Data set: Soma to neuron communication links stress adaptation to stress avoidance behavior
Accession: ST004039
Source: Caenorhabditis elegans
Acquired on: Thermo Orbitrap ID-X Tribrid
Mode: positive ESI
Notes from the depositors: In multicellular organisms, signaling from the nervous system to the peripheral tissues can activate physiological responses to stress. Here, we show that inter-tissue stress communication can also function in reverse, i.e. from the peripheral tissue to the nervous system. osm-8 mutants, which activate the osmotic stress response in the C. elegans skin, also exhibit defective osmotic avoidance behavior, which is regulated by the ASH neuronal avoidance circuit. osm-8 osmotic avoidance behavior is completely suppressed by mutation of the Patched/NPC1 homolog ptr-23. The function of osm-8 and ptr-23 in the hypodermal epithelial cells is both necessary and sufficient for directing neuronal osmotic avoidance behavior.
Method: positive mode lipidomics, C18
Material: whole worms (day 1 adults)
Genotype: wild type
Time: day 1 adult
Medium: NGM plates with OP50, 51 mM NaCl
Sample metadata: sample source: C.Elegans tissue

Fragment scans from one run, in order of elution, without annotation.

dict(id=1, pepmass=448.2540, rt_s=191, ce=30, masses=np.array([50.9496,88.1120,97.0648,184.0735,287.7225,439.5055]), heights=np.array([38,100,43,41,35,40]))

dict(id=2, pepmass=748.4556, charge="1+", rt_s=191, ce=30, masses=np.array([184.0732,748.4584]), heights=np.array([100,4]))

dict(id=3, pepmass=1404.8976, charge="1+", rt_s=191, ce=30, masses=np.array([166.1592,167.1617,184.0729,200.1489,202.1084,216.1232,285.1815,297.1248,297.2812,298.2008,329.1569,423.3213,581.3842,706.5059,707.5040,989.6931,990.6963,1168.8475]), heights=np.array([100,22,49,20,29,38,32,23,23,97,23,37,33,35,50,37,33,23]))

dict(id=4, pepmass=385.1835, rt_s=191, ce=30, masses=np.array([55.9744,97.0645,109.0648]), heights=np.array([43,68,100]))

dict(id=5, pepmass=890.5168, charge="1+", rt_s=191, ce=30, masses=np.array([184.0731]), heights=np.array([100]))

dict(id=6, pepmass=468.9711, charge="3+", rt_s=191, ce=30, masses=np.array([202.1069,216.1242,283.1766,284.1831,312.7147,330.7198,338.8249,391.7438,397.5941,397.9342,468.9732,482.4523,485.2851,525.6575]), heights=np.array([63,100,51,50,81,36,31,33,40,57,81,29,44,32]))

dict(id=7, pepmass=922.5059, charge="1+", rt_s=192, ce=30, masses=np.array([184.0732]), heights=np.array([100]))

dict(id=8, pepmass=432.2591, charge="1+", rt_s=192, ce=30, masses=np.array([53.5577,88.1121,116.8658,119.0853]), heights=np.array([41,100,36,56]))

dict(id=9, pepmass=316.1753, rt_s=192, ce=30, masses=np.array([74.0601,102.0913,103.1160,109.1012,111.0444,258.8202,298.2747]), heights=np.array([100,38,29,31,39,28,39]))

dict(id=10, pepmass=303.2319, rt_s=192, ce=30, masses=np.array([57.8967,57.9735,80.4745,83.3770,83.7167,104.3843,105.3024,111.6893,120.3716,221.6138,242.6079,264.9558]), heights=np.array([73,80,85,81,77,100,86,73,80,96,84,88]))

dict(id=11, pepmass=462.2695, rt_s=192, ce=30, masses=np.array([88.1121,126.9155,153.7103,177.4147,417.9744]), heights=np.array([100,79,76,91,79]))

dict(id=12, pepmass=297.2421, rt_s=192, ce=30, masses=np.array([61.9102,62.0599,109.1011,275.8561]), heights=np.array([16,100,19,17]))

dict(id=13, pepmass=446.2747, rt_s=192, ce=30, masses=np.array([51.9392,88.1122,127.0756,184.0740]), heights=np.array([48,98,46,100]))

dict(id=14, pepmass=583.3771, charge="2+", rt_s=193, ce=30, masses=np.array([123.1168,202.1078,216.1227,284.6839,298.2030,325.7248,334.7272,375.7679,376.2687,391.7463,426.7756,476.3174,476.8192,485.2894,533.3297,583.3787,868.5579,1125.0668]), heights=np.array([17,12,28,24,10,7,22,21,8,8,8,46,12,8,8,100,8,7]))

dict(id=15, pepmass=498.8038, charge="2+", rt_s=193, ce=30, masses=np.array([115.0389,123.1167,159.0650,176.0912,202.1076,216.1228,217.1257,284.1860,284.6830,285.1823,291.1934,298.2013,391.7437,392.2448,485.2862,498.8036,699.4071,700.4084]), heights=np.array([4,26,7,5,17,100,10,6,14,6,11,4,38,16,10,41,26,9]))

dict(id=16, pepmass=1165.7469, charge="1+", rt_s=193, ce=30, masses=np.array([166.1592,184.0741,184.1693,216.1239,285.1812,298.2021,302.1969,367.2617,467.3489,499.3026,581.3832,668.4515,750.5290,782.4730,858.6135,951.6347,1065.6515,1165.7452]), heights=np.array([17,13,39,16,16,19,7,8,17,13,10,10,7,14,7,8,12,100]))

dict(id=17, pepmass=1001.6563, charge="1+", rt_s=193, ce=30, masses=np.array([184.0731,234.9206,504.3438,522.3542,523.3533,822.0744]), heights=np.array([96,5,14,100,6,4]))

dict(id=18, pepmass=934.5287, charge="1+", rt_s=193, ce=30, masses=np.array([184.0731]), heights=np.array([100]))

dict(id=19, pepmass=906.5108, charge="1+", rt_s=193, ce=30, masses=np.array([184.0732]), heights=np.array([100]))

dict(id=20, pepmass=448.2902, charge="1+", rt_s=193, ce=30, masses=np.array([83.0080,88.1119,97.0644,99.0434,224.0016,276.1701,322.1495,322.2367]), heights=np.array([36,100,62,40,41,39,44,40]))

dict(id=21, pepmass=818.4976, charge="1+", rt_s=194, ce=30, masses=np.array([184.0523,184.0731,185.0766]), heights=np.array([5,100,5]))

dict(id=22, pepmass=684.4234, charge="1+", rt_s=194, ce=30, masses=np.array([184.0731,684.4233]), heights=np.array([100,5]))

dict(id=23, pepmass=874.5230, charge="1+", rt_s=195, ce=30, masses=np.array([184.0732,185.0762]), heights=np.array([100,5]))

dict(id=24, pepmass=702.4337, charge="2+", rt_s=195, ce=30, masses=np.array([184.0730,185.0760,495.3351,702.4353]), heights=np.array([100,5,5,7]))

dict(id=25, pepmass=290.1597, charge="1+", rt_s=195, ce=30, masses=np.array([74.0472,127.0747,167.1073,169.0857]), heights=np.array([16,32,25,100]))

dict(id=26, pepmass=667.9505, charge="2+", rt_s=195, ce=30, masses=np.array([146.5149,184.0751,184.1682,271.7191,285.1807,292.3040,476.3199,517.3597,617.9097,667.9527,864.4845,938.9178]), heights=np.array([12,24,12,10,12,9,20,28,30,100,11,15]))

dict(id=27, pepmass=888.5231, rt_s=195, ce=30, masses=np.array([184.0732]), heights=np.array([100]))

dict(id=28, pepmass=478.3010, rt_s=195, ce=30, masses=np.array([58.9936,101.0596,150.1505,300.0788,429.1133]), heights=np.array([71,89,72,100,82]))

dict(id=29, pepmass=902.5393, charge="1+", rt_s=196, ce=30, masses=np.array([184.0732]), heights=np.array([100]))

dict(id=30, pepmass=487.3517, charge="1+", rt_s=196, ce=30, masses=np.array([170.9824,208.0287,346.3336]), heights=np.array([7,7,100]))

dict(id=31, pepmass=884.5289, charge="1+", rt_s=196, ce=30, masses=np.array([184.0733]), heights=np.array([100]))

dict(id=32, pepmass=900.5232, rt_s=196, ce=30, masses=np.array([184.0732]), heights=np.array([100]))

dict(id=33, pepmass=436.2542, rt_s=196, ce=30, masses=np.array([55.4886,198.6447]), heights=np.array([98,100]))

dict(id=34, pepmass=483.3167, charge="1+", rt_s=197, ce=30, masses=np.array([57.0699,85.1011,88.1125,89.0599,133.0863,250.9960,284.1781,294.1384,340.2936,342.2989]), heights=np.array([38,32,29,96,100,32,43,31,43,100]))

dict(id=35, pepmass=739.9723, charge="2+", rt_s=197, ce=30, masses=np.array([184.0731,555.5175,739.9757]), heights=np.array([100,10,37]))

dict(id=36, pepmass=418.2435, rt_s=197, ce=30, masses=np.array([88.1118,125.0208,139.9721,156.8659,241.0698]), heights=np.array([100,81,92,86,88]))

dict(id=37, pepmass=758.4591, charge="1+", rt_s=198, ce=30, masses=np.array([184.0732,758.4640]), heights=np.array([100,5]))

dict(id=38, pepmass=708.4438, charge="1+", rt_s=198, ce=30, masses=np.array([184.0732]), heights=np.array([100]))

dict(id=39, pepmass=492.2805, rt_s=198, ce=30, masses=np.array([111.8497,146.9821,188.8953,311.8629,346.3355,351.2979,363.1715]), heights=np.array([37,100,39,37,58,42,62]))

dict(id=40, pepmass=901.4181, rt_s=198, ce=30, masses=np.array([184.0732,185.0772,901.4159]), heights=np.array([100,8,36]))

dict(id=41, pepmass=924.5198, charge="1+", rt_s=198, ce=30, masses=np.array([184.0731,185.0770]), heights=np.array([100,5]))

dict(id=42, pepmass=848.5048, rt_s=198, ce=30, masses=np.array([184.0731]), heights=np.array([100]))

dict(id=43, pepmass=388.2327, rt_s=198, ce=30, masses=np.array([72.1483,73.3814,82.1545,88.1119,99.7176,160.4325,184.0732]), heights=np.array([57,46,51,86,47,44,100]))

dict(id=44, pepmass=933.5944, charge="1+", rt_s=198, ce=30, masses=np.array([104.1072,184.0729,308.3062,339.2903,820.0444,868.4333]), heights=np.array([5,100,5,21,4,5]))

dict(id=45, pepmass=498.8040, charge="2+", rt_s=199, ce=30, masses=np.array([115.0391,123.1167,184.1335,202.1068,216.1228,284.1851,284.6831,285.1835,291.1940,291.6960,298.2010,391.7437,392.2460,454.9819,485.2878,498.8029,699.4055,742.4416]), heights=np.array([7,42,22,27,70,11,87,34,23,6,11,100,33,7,19,36,12,9]))

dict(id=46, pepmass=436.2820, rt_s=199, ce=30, masses=np.array([68.0640,69.5824,75.7256,88.7035,145.9622,348.4446]), heights=np.array([100,91,98,93,95,97]))

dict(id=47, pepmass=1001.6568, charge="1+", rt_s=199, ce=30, masses=np.array([108.4774,184.0735,325.6225,522.3552]), heights=np.array([20,100,25,74]))

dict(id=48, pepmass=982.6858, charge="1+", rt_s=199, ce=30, masses=np.array([104.1066,140.0490,184.0732,187.1991,529.4036]), heights=np.array([68,12,100,13,63]))

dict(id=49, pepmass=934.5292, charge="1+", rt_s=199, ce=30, masses=np.array([184.0732]), heights=np.array([100]))

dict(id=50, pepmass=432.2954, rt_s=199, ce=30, masses=np.array([52.8275,58.1350,72.7534,86.7757,88.1120,88.8018,93.1260,101.0771]), heights=np.array([34,38,40,34,100,35,35,49]))

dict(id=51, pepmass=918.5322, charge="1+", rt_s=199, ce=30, masses=np.array([184.0732,185.0769]), heights=np.array([100,5]))

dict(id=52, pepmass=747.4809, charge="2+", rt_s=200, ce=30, masses=np.array([184.0732,216.1234,539.3754,747.4764,1117.9781]), heights=np.array([100,12,6,40,5]))

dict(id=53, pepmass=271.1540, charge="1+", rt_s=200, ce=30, masses=np.array([61.5836,61.7395,135.4163,149.1325,177.1305,186.0910,246.3312]), heights=np.array([71,72,64,100,62,77,68]))

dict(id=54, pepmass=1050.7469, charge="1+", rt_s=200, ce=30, masses=np.array([184.0732,504.3470,511.3905,522.3550,529.3993,530.4095]), heights=np.array([100,8,8,48,54,7]))

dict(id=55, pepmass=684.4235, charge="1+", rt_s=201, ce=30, masses=np.array([184.0731]), heights=np.array([100]))

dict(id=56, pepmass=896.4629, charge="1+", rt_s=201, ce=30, masses=np.array([184.0732,185.0776,225.1123,713.4361,837.4415]), heights=np.array([100,8,10,22,7]))

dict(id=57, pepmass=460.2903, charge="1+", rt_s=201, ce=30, masses=np.array([56.8065,61.6017,72.4448,119.0857,229.1642]), heights=np.array([30,31,34,100,33]))

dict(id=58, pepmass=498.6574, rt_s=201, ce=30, masses=np.array([121.0615,123.1173,142.0182,167.9129,216.1233,391.7422,435.2514]), heights=np.array([60,98,63,61,100,69,59]))

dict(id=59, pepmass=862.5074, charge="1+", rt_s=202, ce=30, masses=np.array([184.0522,184.0732,185.0762]), heights=np.array([5,100,4]))

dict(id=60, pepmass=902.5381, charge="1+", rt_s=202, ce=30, masses=np.array([184.0733]), heights=np.array([100]))

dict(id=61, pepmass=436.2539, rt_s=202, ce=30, masses=np.array([97.0643,184.0734,191.9847,290.0919]), heights=np.array([95,100,69,71]))

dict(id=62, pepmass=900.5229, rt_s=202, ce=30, masses=np.array([184.0731]), heights=np.array([100]))

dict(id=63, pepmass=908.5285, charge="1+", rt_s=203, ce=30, masses=np.array([184.0731,725.4576]), heights=np.array([100,5]))

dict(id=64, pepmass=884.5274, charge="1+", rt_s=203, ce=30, masses=np.array([184.0732]), heights=np.array([100]))

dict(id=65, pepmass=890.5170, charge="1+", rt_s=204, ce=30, masses=np.array([184.0732]), heights=np.array([100]))

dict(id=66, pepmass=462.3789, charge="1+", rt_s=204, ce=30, masses=np.array([97.0649,102.1280,111.1220,223.0652,299.0603,307.0547,346.4081]), heights=np.array([73,93,67,100,99,82,75]))

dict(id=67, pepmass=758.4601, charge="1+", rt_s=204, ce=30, masses=np.array([184.0731,185.0765,758.4668]), heights=np.array([100,4,4]))

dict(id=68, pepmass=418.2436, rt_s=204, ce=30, masses=np.array([59.0602,87.9697,88.1122,90.0523,97.0651,109.1010,265.2520,266.2573,349.6841]), heights=np.array([64,51,100,51,77,76,62,92,57]))

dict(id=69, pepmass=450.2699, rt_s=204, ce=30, masses=np.array([81.8153,88.1121,99.0439,243.4748,382.8228]), heights=np.array([61,100,58,50,48]))

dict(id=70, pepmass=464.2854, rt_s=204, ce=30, masses=np.array([53.1117,71.4432,88.1119,129.9667,138.3754,145.5172]), heights=np.array([42,43,100,40,39,42]))

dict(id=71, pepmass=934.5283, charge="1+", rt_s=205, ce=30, masses=np.array([184.0732]), heights=np.array([100]))

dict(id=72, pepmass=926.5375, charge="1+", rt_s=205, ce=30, masses=np.array([184.0522,184.0732,185.0783]), heights=np.array([4,100,4]))

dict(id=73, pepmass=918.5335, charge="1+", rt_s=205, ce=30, masses=np.array([184.0732]), heights=np.array([100]))

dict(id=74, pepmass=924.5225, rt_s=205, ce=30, masses=np.array([184.0732]), heights=np.array([100]))
